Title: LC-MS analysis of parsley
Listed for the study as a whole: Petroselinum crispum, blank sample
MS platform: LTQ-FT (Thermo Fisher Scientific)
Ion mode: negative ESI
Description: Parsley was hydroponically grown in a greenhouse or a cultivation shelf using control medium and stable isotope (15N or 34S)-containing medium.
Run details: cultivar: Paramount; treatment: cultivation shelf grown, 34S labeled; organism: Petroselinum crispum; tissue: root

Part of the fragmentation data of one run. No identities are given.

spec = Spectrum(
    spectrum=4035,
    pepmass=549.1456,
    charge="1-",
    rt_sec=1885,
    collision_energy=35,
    data=[(249.1172, 0.70), (267.1332, 0.25), (299.0594, 0.03), (369.1604, 0.20), (373.2034, 0.02), (387.1873, 1.00), (429.2339, 0.08), (432.2261, 0.02), (503.2551, 0.05), (505.3967, 0.06), (531.1703, 0.05)]
)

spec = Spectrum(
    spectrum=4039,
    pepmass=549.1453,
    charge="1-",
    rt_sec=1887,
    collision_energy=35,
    data=[(249.0591, 0.52), (267.1448, 0.25), (369.2101, 0.19), (387.0988, 1.00), (429.0395, 0.07), (433.3594, 0.03), (489.0436, 0.03), (503.0521, 0.02), (505.1296, 0.06), (531.5571, 0.04)]
)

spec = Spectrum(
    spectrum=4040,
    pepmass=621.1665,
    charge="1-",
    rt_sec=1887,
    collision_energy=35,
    data=[(329.1049, 0.06), (573.0676, 0.02), (577.2769, 1.00), (602.4237, 0.03), (603.2973, 0.02)]
)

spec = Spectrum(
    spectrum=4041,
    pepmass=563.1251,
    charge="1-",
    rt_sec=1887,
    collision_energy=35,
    data=[(481.1831, 0.03), (519.3200, 1.00)]
)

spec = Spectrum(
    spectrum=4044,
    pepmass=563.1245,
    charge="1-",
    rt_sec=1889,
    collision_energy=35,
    data=[(519.2006, 1.00)]
)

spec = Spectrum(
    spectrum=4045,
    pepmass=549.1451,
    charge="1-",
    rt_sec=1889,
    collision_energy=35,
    data=[(231.0639, 0.02), (249.1459, 0.49), (267.0551, 0.14), (369.2283, 0.18), (387.2211, 1.00), (428.9949, 0.04), (489.1839, 0.03), (502.9307, 0.03), (505.2102, 0.05)]
)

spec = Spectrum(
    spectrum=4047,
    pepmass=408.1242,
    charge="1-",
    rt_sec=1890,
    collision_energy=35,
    data=[(128.1211, 0.02), (142.9514, 0.05), (179.0066, 0.08), (210.1651, 0.08), (243.0658, 0.17), (244.0483, 0.10), (254.0709, 0.89), (272.1052, 1.00), (279.1829, 0.07), (290.1054, 0.18), (308.0780, 0.91), (362.0847, 0.03), (390.2008, 0.43)]
)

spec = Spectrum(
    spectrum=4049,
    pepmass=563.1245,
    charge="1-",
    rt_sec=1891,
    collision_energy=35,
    data=[(519.2237, 1.00)]
)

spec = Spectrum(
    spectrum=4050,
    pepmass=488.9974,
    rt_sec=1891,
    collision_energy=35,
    data=[(308.0815, 0.07), (325.0671, 0.04), (407.0950, 1.00)]
)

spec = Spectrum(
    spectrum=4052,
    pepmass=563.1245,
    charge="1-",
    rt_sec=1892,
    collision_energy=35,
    data=[(520.1694, 1.00)]
)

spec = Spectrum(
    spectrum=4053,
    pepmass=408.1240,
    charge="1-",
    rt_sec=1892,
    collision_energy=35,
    data=[(127.9597, 0.02), (143.0593, 0.04), (179.0433, 0.09), (210.1342, 0.08), (243.0687, 0.26), (243.9927, 0.16), (254.0427, 0.81), (272.1306, 1.00), (279.1731, 0.07), (290.1341, 0.08), (308.1707, 0.71), (367.2025, 0.03), (389.3631, 0.22), (390.1869, 0.43)]
)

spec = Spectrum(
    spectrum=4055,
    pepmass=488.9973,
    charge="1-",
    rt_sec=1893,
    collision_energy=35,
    data=[(308.1496, 0.03), (324.9064, 0.03), (407.1177, 1.00)]
)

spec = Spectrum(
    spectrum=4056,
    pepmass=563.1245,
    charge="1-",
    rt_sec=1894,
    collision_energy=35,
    data=[(519.1600, 0.05), (520.2149, 1.00)]
)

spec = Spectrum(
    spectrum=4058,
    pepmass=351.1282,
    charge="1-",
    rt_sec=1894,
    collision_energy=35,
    data=[(127.0571, 0.03), (171.0300, 0.06), (189.1256, 1.00), (213.0790, 0.04), (231.1534, 0.24), (259.1546, 0.02), (261.1154, 0.13), (289.1430, 0.37), (291.1362, 0.47), (303.1797, 0.04), (305.1370, 0.03), (307.0630, 0.06), (321.2070, 0.04), (333.0435, 0.17)]
)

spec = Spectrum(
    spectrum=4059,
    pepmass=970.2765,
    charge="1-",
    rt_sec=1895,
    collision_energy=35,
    data=[(272.1437, 0.02), (473.1004, 0.03), (535.3383, 0.04), (653.2144, 0.21), (697.3478, 1.00), (797.3655, 0.11), (833.4183, 0.02), (841.3931, 0.36), (908.4001, 0.20), (925.4506, 0.03), (926.4254, 0.47), (951.0799, 0.03), (952.2913, 0.37)]
)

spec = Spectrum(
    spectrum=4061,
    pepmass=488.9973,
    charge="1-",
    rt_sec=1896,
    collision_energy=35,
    data=[(324.9767, 0.03), (407.1345, 1.00)]
)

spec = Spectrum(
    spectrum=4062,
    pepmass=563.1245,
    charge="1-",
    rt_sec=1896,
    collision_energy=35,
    data=[(520.1462, 1.00)]
)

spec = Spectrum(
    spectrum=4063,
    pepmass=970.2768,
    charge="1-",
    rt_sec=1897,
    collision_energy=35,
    data=[(535.3419, 0.06), (653.2289, 0.16), (697.2229, 1.00), (797.3688, 0.09), (841.2750, 0.29), (908.3263, 0.14), (925.7351, 0.08), (926.4905, 0.29), (952.3377, 0.58)]
)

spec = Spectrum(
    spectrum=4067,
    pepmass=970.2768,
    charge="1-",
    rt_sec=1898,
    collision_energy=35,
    data=[(271.8811, 0.02), (535.2644, 0.08), (653.4256, 0.17), (697.3234, 1.00), (797.3403, 0.17), (841.3110, 0.34), (908.3297, 0.17), (926.3116, 0.51), (952.4161, 0.53)]
)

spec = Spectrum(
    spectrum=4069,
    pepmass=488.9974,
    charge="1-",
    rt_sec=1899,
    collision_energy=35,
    data=[(324.9139, 0.03), (407.1251, 1.00), (408.2234, 0.36), (445.2473, 0.04)]
)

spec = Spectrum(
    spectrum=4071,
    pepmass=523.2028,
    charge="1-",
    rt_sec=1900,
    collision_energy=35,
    data=[(313.1694, 0.10), (343.4109, 0.14), (345.2635, 0.11), (349.3038, 0.06), (361.0900, 0.13), (385.1197, 0.07), (385.8323, 0.08), (391.4267, 0.06), (399.3484, 0.05), (425.3289, 0.19), (461.5048, 0.07), (477.3222, 1.00), (478.9038, 0.05), (505.4029, 0.76)]
)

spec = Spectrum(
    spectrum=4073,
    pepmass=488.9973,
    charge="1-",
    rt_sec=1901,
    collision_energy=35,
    data=[(325.0941, 0.04), (407.1387, 1.00), (408.1162, 0.34), (445.2382, 0.03)]
)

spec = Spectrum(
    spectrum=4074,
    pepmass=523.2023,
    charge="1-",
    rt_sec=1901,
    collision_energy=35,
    data=[(279.0722, 0.10), (324.9586, 0.10), (343.2286, 0.16), (347.3116, 0.12), (361.2302, 0.10), (408.2747, 0.10), (427.0945, 0.09), (449.2509, 0.12), (465.4584, 0.10), (477.2552, 1.00), (478.8835, 0.16), (487.2958, 0.10), (504.7774, 0.18), (505.4179, 0.91)]
)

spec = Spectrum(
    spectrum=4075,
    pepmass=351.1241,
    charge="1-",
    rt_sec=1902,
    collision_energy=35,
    data=[(126.9271, 0.03), (169.9888, 0.03), (189.1037, 0.60), (213.1021, 0.04), (231.1455, 0.16), (259.0929, 0.07), (261.1557, 0.10), (277.0820, 0.05), (289.1287, 1.00), (291.0908, 0.32), (303.1905, 0.12), (307.0466, 0.15), (321.1787, 0.05), (332.9839, 0.38)]
)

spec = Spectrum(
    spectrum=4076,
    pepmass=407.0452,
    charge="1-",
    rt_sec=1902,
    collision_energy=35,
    data=[(242.9962, 1.00), (325.2512, 0.03), (389.3271, 0.03)]
)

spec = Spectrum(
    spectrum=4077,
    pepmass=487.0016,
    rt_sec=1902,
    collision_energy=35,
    data=[(240.9787, 0.03), (306.0580, 0.03), (323.0879, 0.04), (405.0866, 0.98), (407.1033, 1.00), (443.1565, 0.03), (468.2126, 0.03), (469.2661, 0.03)]
)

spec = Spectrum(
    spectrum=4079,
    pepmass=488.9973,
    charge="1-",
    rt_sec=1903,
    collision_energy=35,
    data=[(325.0813, 0.04), (407.1532, 1.00), (408.1420, 0.55), (445.2248, 0.03)]
)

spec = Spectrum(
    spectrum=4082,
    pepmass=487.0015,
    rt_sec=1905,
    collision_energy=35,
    data=[(243.1485, 0.03), (322.9553, 0.06), (405.1499, 0.90), (406.1658, 0.02), (407.2605, 1.00), (443.1673, 0.06)]
)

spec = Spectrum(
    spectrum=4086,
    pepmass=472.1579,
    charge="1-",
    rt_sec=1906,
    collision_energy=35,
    data=[(300.2198, 0.40), (343.1582, 0.23), (385.2990, 0.07), (386.3167, 0.03), (404.2244, 1.00), (411.1565, 0.10), (428.2512, 0.03), (429.2753, 0.17), (454.2099, 0.23)]
)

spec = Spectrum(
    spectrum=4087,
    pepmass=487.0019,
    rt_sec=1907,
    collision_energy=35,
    data=[(322.9764, 0.05), (405.1173, 1.00), (407.1302, 0.93), (442.5023, 0.03), (468.4120, 0.03), (469.2754, 0.04)]
)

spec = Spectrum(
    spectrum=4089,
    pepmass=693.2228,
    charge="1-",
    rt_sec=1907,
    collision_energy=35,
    data=[(262.7795, 0.17), (291.2043, 0.25), (305.1681, 1.00), (322.9738, 0.43), (502.9775, 0.30), (513.1964, 0.21), (555.2667, 0.23), (570.3776, 0.19), (593.1476, 0.15), (602.4141, 0.38), (603.2888, 0.18), (649.2316, 0.15), (675.3218, 0.48), (683.6044, 0.34)]
)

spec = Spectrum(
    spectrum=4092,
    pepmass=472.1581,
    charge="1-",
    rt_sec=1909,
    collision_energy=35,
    data=[(300.1607, 0.46), (343.1602, 0.23), (356.3043, 0.03), (385.2971, 0.08), (386.2771, 0.02), (404.2268, 1.00), (411.3833, 0.07), (429.2553, 0.16), (454.2737, 0.24)]
)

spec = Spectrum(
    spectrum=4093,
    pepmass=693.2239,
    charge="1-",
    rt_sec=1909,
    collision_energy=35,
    data=[(221.1146, 0.31), (291.1331, 0.27), (305.1293, 0.63), (323.1904, 0.47), (340.7687, 0.15), (368.8837, 0.26), (375.1646, 0.33), (425.2590, 0.24), (487.3321, 0.32), (488.0715, 0.20), (573.3563, 0.32), (631.4855, 0.23), (646.8883, 0.54), (675.2569, 1.00)]
)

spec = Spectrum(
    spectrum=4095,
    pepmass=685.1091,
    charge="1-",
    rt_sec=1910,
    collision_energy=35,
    data=[(285.0367, 0.92), (308.2611, 0.02), (329.1169, 0.06), (533.2430, 0.05), (551.4327, 0.03), (599.1949, 0.05), (641.1411, 1.00), (666.3782, 0.04), (667.4209, 0.06)]
)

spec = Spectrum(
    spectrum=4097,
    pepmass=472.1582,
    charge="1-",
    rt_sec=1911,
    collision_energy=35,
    data=[(300.1194, 0.43), (343.1216, 0.23), (385.3029, 0.08), (404.2366, 1.00), (411.2882, 0.09), (428.4921, 0.04), (429.3582, 0.14), (454.2184, 0.20)]
)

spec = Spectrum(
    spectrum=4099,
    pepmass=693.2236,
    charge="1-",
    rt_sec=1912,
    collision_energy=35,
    data=[(221.1203, 0.35), (291.3207, 0.26), (305.0033, 0.67), (323.0183, 0.22), (350.9291, 0.24), (397.4432, 0.20), (462.2568, 0.25), (487.3096, 0.38), (527.1328, 0.31), (548.2296, 0.27), (615.5021, 0.25), (649.2779, 0.51), (674.1745, 0.20), (675.1077, 1.00)]
)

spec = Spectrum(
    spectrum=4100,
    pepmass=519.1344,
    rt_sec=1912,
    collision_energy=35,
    data=[(415.3403, 0.06), (437.1899, 1.00), (445.2576, 0.08), (447.4135, 0.03), (474.2900, 0.05), (475.1608, 0.03), (501.0383, 0.06)]
)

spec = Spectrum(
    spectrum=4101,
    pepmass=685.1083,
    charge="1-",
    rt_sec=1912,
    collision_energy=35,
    data=[(285.0201, 1.00), (308.1722, 0.04), (329.0892, 0.04), (544.2743, 0.03), (623.3801, 0.03), (640.6475, 0.09), (641.2896, 0.85), (666.3801, 0.03), (667.4702, 0.04)]
)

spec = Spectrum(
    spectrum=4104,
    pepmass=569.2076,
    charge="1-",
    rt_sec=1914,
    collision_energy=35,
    data=[(322.2328, 0.37), (323.0839, 0.23), (355.8882, 0.21), (405.4287, 0.16), (407.2959, 1.00), (477.2258, 0.27), (483.1678, 0.35), (487.3165, 0.15), (523.1290, 0.67), (525.3239, 0.52), (526.2326, 0.17), (527.8317, 0.16), (532.5457, 0.25), (551.0552, 0.61)]
)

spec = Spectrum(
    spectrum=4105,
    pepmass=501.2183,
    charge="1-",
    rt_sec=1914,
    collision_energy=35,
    data=[(357.1412, 0.02), (455.2676, 1.00), (456.3672, 0.02), (457.2715, 0.03), (467.1180, 0.02), (483.0459, 0.04)]
)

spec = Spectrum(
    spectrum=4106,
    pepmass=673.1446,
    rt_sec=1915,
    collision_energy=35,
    data=[(285.0021, 0.15), (587.2159, 0.02), (629.2348, 1.00)]
)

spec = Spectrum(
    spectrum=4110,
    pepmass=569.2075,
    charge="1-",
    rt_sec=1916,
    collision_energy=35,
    data=[(225.2235, 0.32), (348.8625, 0.21), (389.2720, 0.35), (407.2257, 1.00), (430.3093, 0.21), (449.7646, 0.19), (473.2567, 0.36), (479.4476, 0.33), (485.0540, 0.21), (523.1193, 0.88), (525.4117, 0.41), (533.4352, 0.50), (549.5118, 0.62), (551.5490, 0.58)]
)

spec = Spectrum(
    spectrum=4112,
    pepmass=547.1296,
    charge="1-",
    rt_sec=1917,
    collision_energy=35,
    data=[(385.1975, 0.05), (503.2081, 1.00), (529.2701, 0.05)]
)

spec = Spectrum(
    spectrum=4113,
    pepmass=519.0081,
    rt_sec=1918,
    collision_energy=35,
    data=[(174.9568, 0.04), (202.8310, 0.04), (223.2243, 0.05), (325.0823, 0.03), (415.2365, 0.17), (428.0963, 0.03), (437.1428, 1.00), (445.4578, 0.13), (447.4008, 0.05), (459.2870, 0.04), (474.2493, 0.21), (475.3427, 0.06), (482.4368, 0.05), (501.0704, 0.12)]
)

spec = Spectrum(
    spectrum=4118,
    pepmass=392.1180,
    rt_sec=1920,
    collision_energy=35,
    data=[(124.8935, 0.02), (142.9432, 0.06), (158.8906, 0.12), (161.0238, 1.00), (161.9895, 0.06), (178.9908, 0.04), (243.1770, 0.05), (305.0599, 0.24), (308.1942, 0.04), (344.3548, 0.07), (345.1401, 0.56), (346.0885, 0.30), (348.1305, 0.04), (374.0534, 0.08)]
)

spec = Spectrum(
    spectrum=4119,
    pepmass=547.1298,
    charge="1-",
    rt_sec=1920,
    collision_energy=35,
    data=[(375.1133, 0.03), (385.3861, 0.03), (441.2440, 0.02), (503.1990, 1.00), (529.2646, 0.04)]
)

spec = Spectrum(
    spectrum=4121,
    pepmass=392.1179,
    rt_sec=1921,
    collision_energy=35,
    data=[(113.0123, 0.11), (142.9710, 0.04), (158.9980, 0.13), (160.9301, 1.00), (162.0522, 0.04), (243.1028, 0.09), (305.1477, 0.31), (308.1975, 0.04), (330.2715, 0.07), (345.0283, 0.91), (346.2630, 0.33), (347.7040, 0.04), (348.3338, 0.07), (374.2733, 0.05)]
)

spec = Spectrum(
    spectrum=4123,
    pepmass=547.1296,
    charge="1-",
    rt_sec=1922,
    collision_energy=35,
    data=[(191.0831, 0.02), (385.2364, 0.05), (501.2901, 0.06), (503.2527, 1.00), (529.5079, 0.06)]
)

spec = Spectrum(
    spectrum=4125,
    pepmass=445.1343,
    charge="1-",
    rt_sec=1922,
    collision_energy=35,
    data=[(160.9889, 0.04), (269.0941, 0.04), (289.1337, 0.03), (399.1535, 0.03), (401.1764, 1.00), (409.0797, 0.02)]
)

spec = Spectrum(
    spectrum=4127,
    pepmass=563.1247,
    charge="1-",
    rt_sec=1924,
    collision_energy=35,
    data=[(467.5510, 0.02), (519.2996, 1.00)]
)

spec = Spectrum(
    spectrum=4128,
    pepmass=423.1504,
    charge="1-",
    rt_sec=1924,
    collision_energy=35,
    data=[(157.0603, 0.07), (173.0541, 0.26), (175.0027, 0.19), (191.0482, 0.11), (243.0556, 0.17), (253.2415, 0.07), (303.1843, 0.10), (305.2878, 0.06), (341.1297, 0.16), (363.1731, 0.44), (377.0757, 0.10), (379.2004, 0.15), (387.2998, 0.10), (405.2326, 1.00)]
)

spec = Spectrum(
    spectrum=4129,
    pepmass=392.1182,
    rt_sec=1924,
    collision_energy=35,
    data=[(112.9550, 0.06), (142.9477, 0.04), (159.0176, 0.12), (160.9753, 1.00), (161.8155, 0.05), (243.1431, 0.03), (305.1066, 0.23), (330.2667, 0.08), (338.0471, 0.04), (345.0780, 0.42), (346.1269, 0.44), (348.0890, 0.14), (373.3218, 0.04), (374.1540, 0.06)]
)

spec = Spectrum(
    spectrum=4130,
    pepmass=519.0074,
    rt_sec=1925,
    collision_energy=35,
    data=[(193.0576, 0.03), (325.1863, 0.04), (337.1545, 0.02), (437.1885, 1.00), (456.9882, 0.06), (473.3061, 0.03), (474.2707, 0.06), (501.1242, 0.04)]
)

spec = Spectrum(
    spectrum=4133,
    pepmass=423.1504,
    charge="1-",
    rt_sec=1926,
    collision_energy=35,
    data=[(142.9379, 0.09), (156.9690, 0.09), (173.0876, 0.16), (174.9167, 0.35), (178.7952, 0.09), (191.1207, 0.08), (193.0144, 0.06), (287.0109, 0.09), (305.3251, 0.08), (334.8593, 0.09), (361.2246, 0.17), (363.1564, 0.66), (377.1925, 0.09), (405.3066, 1.00)]
)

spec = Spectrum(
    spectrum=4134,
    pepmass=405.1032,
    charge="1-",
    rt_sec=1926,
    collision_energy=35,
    data=[(197.2280, 0.05), (225.1492, 0.08), (241.0004, 1.00), (243.2066, 0.07), (276.1091, 0.06), (279.0327, 0.05), (289.1515, 0.07), (343.1380, 0.10), (345.1962, 0.18), (359.2150, 0.16), (361.1378, 0.42), (369.3796, 0.06), (375.2023, 0.13), (387.0837, 0.17)]
)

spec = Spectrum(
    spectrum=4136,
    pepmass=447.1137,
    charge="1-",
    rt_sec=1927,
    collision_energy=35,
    data=[(152.9331, 0.05), (297.1785, 0.05), (315.2011, 1.00), (402.2369, 0.02)]
)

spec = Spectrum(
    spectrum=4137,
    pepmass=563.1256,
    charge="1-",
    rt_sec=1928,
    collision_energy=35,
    data=[(387.3753, 0.06), (401.3452, 0.02), (443.2803, 0.02), (467.1392, 0.03), (480.9968, 0.05), (495.9073, 0.03), (517.6075, 0.03), (519.2335, 1.00), (533.4190, 0.03), (544.2420, 0.03), (545.1575, 0.11)]
)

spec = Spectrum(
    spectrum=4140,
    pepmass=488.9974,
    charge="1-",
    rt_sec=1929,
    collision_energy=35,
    data=[(324.9398, 0.03), (407.1431, 1.00)]
)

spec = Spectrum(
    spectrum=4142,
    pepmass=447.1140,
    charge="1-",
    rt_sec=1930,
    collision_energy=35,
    data=[(153.0199, 0.05), (297.1786, 0.05), (315.1522, 1.00), (316.2589, 0.02), (402.2746, 0.03), (403.2251, 0.03)]
)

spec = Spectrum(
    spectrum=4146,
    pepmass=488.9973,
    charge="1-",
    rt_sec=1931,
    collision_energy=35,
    data=[(325.0501, 0.03), (407.1500, 1.00)]
)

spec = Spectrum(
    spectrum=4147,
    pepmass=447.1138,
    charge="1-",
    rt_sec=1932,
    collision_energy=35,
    data=[(153.0069, 0.06), (297.1517, 0.06), (315.0766, 1.00)]
)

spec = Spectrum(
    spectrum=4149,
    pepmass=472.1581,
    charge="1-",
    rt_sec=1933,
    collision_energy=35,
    data=[(265.2015, 0.06), (300.1463, 0.57), (301.2640, 0.18), (343.1668, 0.27), (344.1721, 0.12), (385.2946, 0.08), (404.2764, 1.00), (405.3187, 0.52), (411.2586, 0.13), (427.0458, 0.99), (429.2328, 0.15), (430.3353, 0.08), (454.1942, 0.32), (455.3719, 0.15)]
)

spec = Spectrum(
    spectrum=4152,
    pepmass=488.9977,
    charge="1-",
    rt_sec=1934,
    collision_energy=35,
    data=[(325.0320, 0.04), (407.1241, 1.00)]
)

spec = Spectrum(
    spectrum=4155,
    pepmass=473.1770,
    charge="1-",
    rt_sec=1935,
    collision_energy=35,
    data=[(265.2104, 0.08), (300.1290, 0.33), (301.2953, 0.09), (343.0989, 0.28), (344.1993, 0.05), (385.2699, 0.07), (404.2033, 1.00), (405.3084, 0.28), (411.3008, 0.10), (427.1079, 0.64), (428.3482, 0.05), (429.2392, 0.14), (454.2305, 0.22), (455.1889, 0.10)]
)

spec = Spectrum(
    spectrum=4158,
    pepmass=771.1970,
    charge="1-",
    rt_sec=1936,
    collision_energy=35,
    data=[(271.0836, 0.06), (433.2301, 0.05), (591.2833, 0.41), (595.3808, 0.02), (609.2407, 1.00), (651.1878, 0.08)]
)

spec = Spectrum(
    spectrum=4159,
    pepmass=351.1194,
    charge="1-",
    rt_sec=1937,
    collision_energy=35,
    data=[(149.8390, 0.03), (183.0725, 0.02), (184.0681, 0.06), (189.1490, 0.03), (247.1387, 0.07), (259.1696, 0.07), (271.3333, 0.03), (273.0394, 0.03), (289.1800, 1.00), (291.1534, 0.23), (303.2184, 0.09), (307.1887, 0.65), (321.2373, 0.11), (333.0939, 0.76)]
)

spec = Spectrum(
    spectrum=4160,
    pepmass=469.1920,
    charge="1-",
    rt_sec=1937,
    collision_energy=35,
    data=[(161.0851, 0.18), (174.9297, 0.10), (184.8511, 0.11), (284.9290, 0.21), (293.2155, 0.41), (313.0465, 0.15), (337.1736, 0.14), (407.2811, 0.13), (409.1566, 0.39), (423.1171, 1.00), (425.0184, 0.24), (431.1532, 0.16), (450.0332, 0.19), (451.2524, 0.67)]
)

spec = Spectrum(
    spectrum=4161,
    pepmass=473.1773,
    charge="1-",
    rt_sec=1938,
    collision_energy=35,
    data=[(253.1659, 0.07), (265.2473, 0.05), (300.1805, 0.33), (301.1192, 0.13), (307.0745, 0.08), (343.1984, 0.15), (344.0430, 0.09), (404.1884, 0.62), (405.3019, 0.47), (412.3783, 0.05), (427.1935, 1.00), (429.4829, 0.12), (454.4471, 0.10), (455.3099, 0.16)]
)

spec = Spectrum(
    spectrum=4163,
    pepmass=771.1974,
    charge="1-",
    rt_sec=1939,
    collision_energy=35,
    data=[(271.1787, 0.05), (433.2245, 0.05), (591.3289, 0.33), (609.2386, 1.00), (633.1833, 0.02), (651.2403, 0.05)]
)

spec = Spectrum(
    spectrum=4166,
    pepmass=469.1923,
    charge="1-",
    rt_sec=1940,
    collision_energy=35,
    data=[(175.0213, 0.14), (285.0517, 0.10), (293.2487, 0.25), (337.1713, 0.17), (341.3163, 0.07), (349.1767, 0.09), (389.4805, 0.10), (393.3858, 0.07), (409.3008, 0.12), (423.2954, 1.00), (425.3973, 0.08), (431.1085, 0.08), (433.2884, 0.11), (451.3644, 0.50)]
)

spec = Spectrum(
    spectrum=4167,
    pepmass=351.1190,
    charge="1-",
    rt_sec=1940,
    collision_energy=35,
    data=[(150.0617, 0.02), (183.0600, 0.04), (184.0691, 0.03), (194.9686, 0.03), (222.1324, 0.02), (247.1089, 0.03), (259.1015, 0.07), (271.2451, 0.04), (289.1988, 1.00), (291.1416, 0.17), (303.2088, 0.10), (307.1039, 0.54), (321.2039, 0.09), (333.1942, 0.53)]
)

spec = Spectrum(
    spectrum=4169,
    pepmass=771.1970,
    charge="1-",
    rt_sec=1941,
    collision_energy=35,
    data=[(271.2359, 0.06), (433.2518, 0.09), (591.2512, 0.39), (609.2141, 1.00), (651.2498, 0.08)]
)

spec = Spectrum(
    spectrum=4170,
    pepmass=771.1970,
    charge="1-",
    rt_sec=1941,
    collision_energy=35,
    data=[(271.0671, 0.04), (272.1478, 0.04), (433.2242, 0.04), (434.2479, 0.05), (591.2337, 0.19), (592.2856, 0.37), (609.2526, 0.42), (610.3229, 1.00), (652.0168, 0.10), (681.9973, 0.02)]
)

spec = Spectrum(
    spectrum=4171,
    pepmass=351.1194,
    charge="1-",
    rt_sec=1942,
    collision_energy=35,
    data=[(183.0320, 0.03), (184.1146, 0.03), (222.1748, 0.03), (247.0350, 0.03), (259.1119, 0.06), (289.1248, 1.00), (291.0934, 0.15), (303.1704, 0.10), (305.1105, 0.03), (307.1904, 0.42), (321.2152, 0.05), (333.0574, 0.48)]
)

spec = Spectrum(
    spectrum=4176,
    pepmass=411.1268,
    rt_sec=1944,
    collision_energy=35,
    data=[(118.0350, 0.41), (143.9736, 0.61), (247.2402, 0.23), (279.1971, 0.50), (308.1924, 0.09), (311.1913, 0.08), (341.1374, 1.00), (362.2435, 0.22), (363.1319, 0.10), (365.2544, 0.31), (368.1949, 0.16), (369.2841, 0.15), (375.2207, 0.35), (388.9252, 0.15)]
)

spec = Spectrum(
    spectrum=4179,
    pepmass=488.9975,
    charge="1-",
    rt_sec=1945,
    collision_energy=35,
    data=[(324.9660, 0.04), (407.1180, 1.00), (408.1001, 0.52)]
)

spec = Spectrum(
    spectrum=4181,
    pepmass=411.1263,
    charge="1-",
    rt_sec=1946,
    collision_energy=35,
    data=[(117.9376, 0.57), (143.9461, 1.00), (160.0551, 0.13), (161.0221, 0.10), (247.0882, 0.15), (279.1943, 0.47), (308.2400, 0.05), (341.2273, 0.55), (362.3752, 0.15), (365.1726, 0.12), (368.0924, 0.13), (369.3322, 0.07), (375.2440, 0.31), (389.2787, 0.06)]
)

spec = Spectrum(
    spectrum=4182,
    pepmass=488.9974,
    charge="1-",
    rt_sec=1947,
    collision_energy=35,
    data=[(325.0196, 0.05), (407.1505, 1.00), (408.1283, 0.49)]
)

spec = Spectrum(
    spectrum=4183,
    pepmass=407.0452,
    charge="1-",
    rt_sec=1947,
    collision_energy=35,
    data=[(243.0323, 1.00)]
)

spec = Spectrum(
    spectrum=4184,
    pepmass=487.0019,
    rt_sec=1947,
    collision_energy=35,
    data=[(323.0406, 0.03), (405.1777, 1.00), (407.1869, 0.82), (423.2092, 0.04), (442.2684, 0.05), (443.2759, 0.06), (451.3545, 0.04)]
)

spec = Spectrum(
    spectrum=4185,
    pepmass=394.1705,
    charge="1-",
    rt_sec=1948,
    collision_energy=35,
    data=[(113.0452, 0.03), (119.0658, 0.02), (160.0511, 0.65), (232.1143, 0.03), (273.9595, 0.05), (304.2357, 0.12), (322.2360, 0.61), (332.2078, 0.03), (347.2642, 0.06), (348.2151, 0.23), (350.3901, 0.05), (376.2931, 1.00)]
)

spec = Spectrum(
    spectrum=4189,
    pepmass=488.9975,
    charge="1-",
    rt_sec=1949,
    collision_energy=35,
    data=[(325.0093, 0.02), (407.1588, 1.00), (408.1383, 0.81)]
)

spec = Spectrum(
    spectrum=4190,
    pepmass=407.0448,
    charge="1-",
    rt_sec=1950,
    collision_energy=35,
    data=[(243.0137, 1.00), (389.1413, 0.04)]
)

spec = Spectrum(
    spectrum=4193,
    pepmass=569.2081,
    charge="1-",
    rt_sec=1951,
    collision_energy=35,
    data=[(225.1869, 0.24), (393.3865, 0.96), (407.3214, 0.27), (454.3846, 0.29), (473.3688, 0.19), (483.5433, 0.16), (487.3776, 0.65), (488.4115, 0.15), (498.4528, 0.31), (517.9597, 0.33), (523.1130, 0.40), (524.5476, 0.52), (525.4534, 0.31), (551.1229, 1.00)]
)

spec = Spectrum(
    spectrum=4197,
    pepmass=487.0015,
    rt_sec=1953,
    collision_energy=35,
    data=[(322.9765, 0.07), (405.1862, 1.00), (407.1461, 0.94), (423.2622, 0.07), (424.1554, 0.03), (441.2205, 0.04), (442.3469, 0.11), (443.2505, 0.03), (451.4312, 0.03), (469.5677, 0.02), (477.7789, 0.03)]
)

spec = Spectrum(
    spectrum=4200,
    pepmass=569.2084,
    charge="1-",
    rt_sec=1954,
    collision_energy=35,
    data=[(228.2638, 0.11), (393.1803, 0.43), (432.2514, 0.17), (446.3498, 0.20), (449.2425, 0.14), (457.5294, 0.17), (479.7955, 0.10), (481.3101, 0.17), (487.1153, 0.27), (488.3926, 0.33), (523.3290, 0.34), (525.2710, 1.00), (550.1952, 0.19), (551.1918, 0.50)]
)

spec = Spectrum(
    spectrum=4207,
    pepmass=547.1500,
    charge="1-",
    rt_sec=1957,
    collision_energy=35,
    data=[(325.1827, 0.08), (385.1822, 1.00), (423.3160, 0.03), (480.4326, 0.03), (503.2609, 0.04), (527.6152, 0.03), (529.2435, 0.04)]
)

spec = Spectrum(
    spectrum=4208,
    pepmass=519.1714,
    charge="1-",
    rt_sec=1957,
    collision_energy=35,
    data=[(177.0238, 0.26), (178.9082, 0.39), (193.1183, 0.09), (195.1076, 0.07), (219.2447, 0.05), (221.1272, 0.19), (263.0680, 0.37), (323.0811, 0.10), (357.3031, 0.10), (399.2748, 0.12), (433.2452, 0.06), (437.1177, 1.00), (489.2393, 0.09), (501.3940, 0.68)]
)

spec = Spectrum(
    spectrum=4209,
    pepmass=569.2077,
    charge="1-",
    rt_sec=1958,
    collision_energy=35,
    data=[(181.2351, 0.12), (242.8717, 0.14), (347.1549, 0.31), (393.2564, 0.93), (418.1466, 0.16), (446.2280, 0.21), (464.4676, 0.16), (483.2306, 0.46), (487.2142, 0.43), (488.4520, 0.13), (523.2331, 0.33), (525.3382, 1.00), (550.3680, 0.13), (551.2579, 0.46)]
)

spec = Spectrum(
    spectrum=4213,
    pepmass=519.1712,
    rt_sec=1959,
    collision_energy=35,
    data=[(147.1156, 0.17), (161.0949, 0.11), (177.0676, 0.35), (178.9699, 0.89), (195.1371, 0.19), (221.0748, 0.53), (249.0400, 0.19), (262.9844, 0.66), (337.2121, 0.15), (399.1520, 0.16), (433.0654, 0.09), (437.2129, 1.00), (489.2187, 0.19), (501.2325, 0.97)]
)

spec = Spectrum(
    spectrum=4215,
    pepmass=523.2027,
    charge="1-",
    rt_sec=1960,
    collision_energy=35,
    data=[(161.0828, 0.04), (175.1809, 0.05), (179.0418, 0.12), (185.2047, 0.04), (343.1691, 0.11), (347.2504, 0.11), (437.2240, 0.07), (463.3080, 0.14), (477.2618, 1.00), (479.4022, 0.13), (487.4377, 0.04), (493.2981, 0.10), (503.3708, 0.05), (505.2154, 0.43)]
)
